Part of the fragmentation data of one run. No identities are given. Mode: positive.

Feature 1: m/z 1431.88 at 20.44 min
623.59 , 4
683.55 , 7
685.65 , 4
701.65 , 5
725.52 , 4
727.65 , 6
728.71 , 5
743.67 , 6
744.82 , 3
787.55 , 8
1312.05 , 5
1370.90 , 39
1372.02 , 100
1387.15 , 10
1388.14 , 14

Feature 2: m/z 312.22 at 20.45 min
187.04 , 7
195.21 , 12
202.37 , 9
224.09 , 8
224.81 , 8
242.30 , 8
252.27 , 62
266.40 , 18
269.25 , 8
272.25 , 10
276.70 , 10
279.32 , 49
282.25 , 7
284.16 , 30
294.38 , 93
297.43 , 29
298.63 , 65
312.51 , 100

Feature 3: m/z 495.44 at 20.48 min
239.32 , 3
309.33 , 3
321.49 , 6
361.46 , 4
363.46 , 12
379.48 , 3
381.32 , 13
399.51 , 6
417.49 , 44
435.41 , 100
437.55 , 4
453.53 , 4
477.43 , 22

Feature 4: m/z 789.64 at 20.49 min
552.61 , 7
553.67 , 7
569.61 , 12
570.61 , 34
571.63 , 22
684.67 , 3
685.67 , 8
703.71 , 4
726.60 , 7
727.69 , 52
744.85 , 25
745.69 , 100
770.55 , 11
771.66 , 86

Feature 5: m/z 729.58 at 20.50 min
433.51 , 8
451.56 , 14
493.63 , 5
509.56 , 4
510.55 , 13
511.68 , 7
625.67 , 13
651.63 , 22
667.80 , 5
668.91 , 65
669.64 , 100
684.68 , 15
685.61 , 58
711.57 , 11

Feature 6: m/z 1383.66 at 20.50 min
493.46 , 18
551.74 , 52
668.89 , 14
681.54 , 14
685.76 , 17
853.01 , 13
1134.92 , 30
1140.02 , 12
1279.30 , 16
1280.06 , 14
1321.33 , 25
1322.52 , 12
1323.31 , 18
1324.17 , 59
1325.16 , 11
1339.02 , 100
1340.08 , 44
1365.93 , 17

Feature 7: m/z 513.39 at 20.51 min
239.12 , 6
253.33 , 6
259.23 , 8
321.36 , 7
337.31 , 10
339.37 , 22
353.46 , 8
359.59 , 6
363.37 , 13
379.48 , 7
381.33 , 26
399.54 , 12
407.61 , 6
417.48 , 19
435.54 , 100
453.45 , 87
477.66 , 7
495.52 , 62

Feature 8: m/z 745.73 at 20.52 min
267.17 , 8
441.41 , 6
607.59 , 3
613.55 , 42
614.55 , 7
627.62 , 12
667.60 , 27
668.60 , 5
685.59 , 100
686.60 , 17
687.61 , 7
726.77 , 11
727.62 , 34

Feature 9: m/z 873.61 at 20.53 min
536.58 , 5
551.64 , 35
569.64 , 92
707.66 , 5
725.74 , 7
751.66 , 4
767.67 , 22
785.65 , 24
795.64 , 7
811.70 , 51
829.55 , 43
837.56 , 17
855.61 , 100

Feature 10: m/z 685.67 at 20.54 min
449.54 , 3
527.50 , 5
535.67 , 4
553.59 , 5
607.61 , 6
625.57 , 100
626.55 , 27
655.53 , 8
656.51 , 3
667.59 , 47
685.61 , 19

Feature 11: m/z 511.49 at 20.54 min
177.09 , 4
195.11 , 4
235.15 , 3
259.33 , 3
319.45 , 3
361.25 , 5
375.48 , 4
377.43 , 8
379.45 , 8
397.47 , 8
405.55 , 4
415.59 , 9
433.45 , 32
435.46 , 4
451.48 , 100
475.46 , 6
493.47 , 44

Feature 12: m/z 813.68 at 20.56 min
509.60 , 11
665.63 , 8
683.66 , 3
707.65 , 5
709.63 , 7
725.64 , 20
751.57 , 20
753.65 , 4
769.53 , 100
795.54 , 28

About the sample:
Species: Actaea racemosa
Instrument: LTQ XL
Material: seed extract
Study: Analysis of botanicals and botanical supplements by LC-MS/MS-based molecular networking: approaches for annotating plant metabolites and authentication
Repository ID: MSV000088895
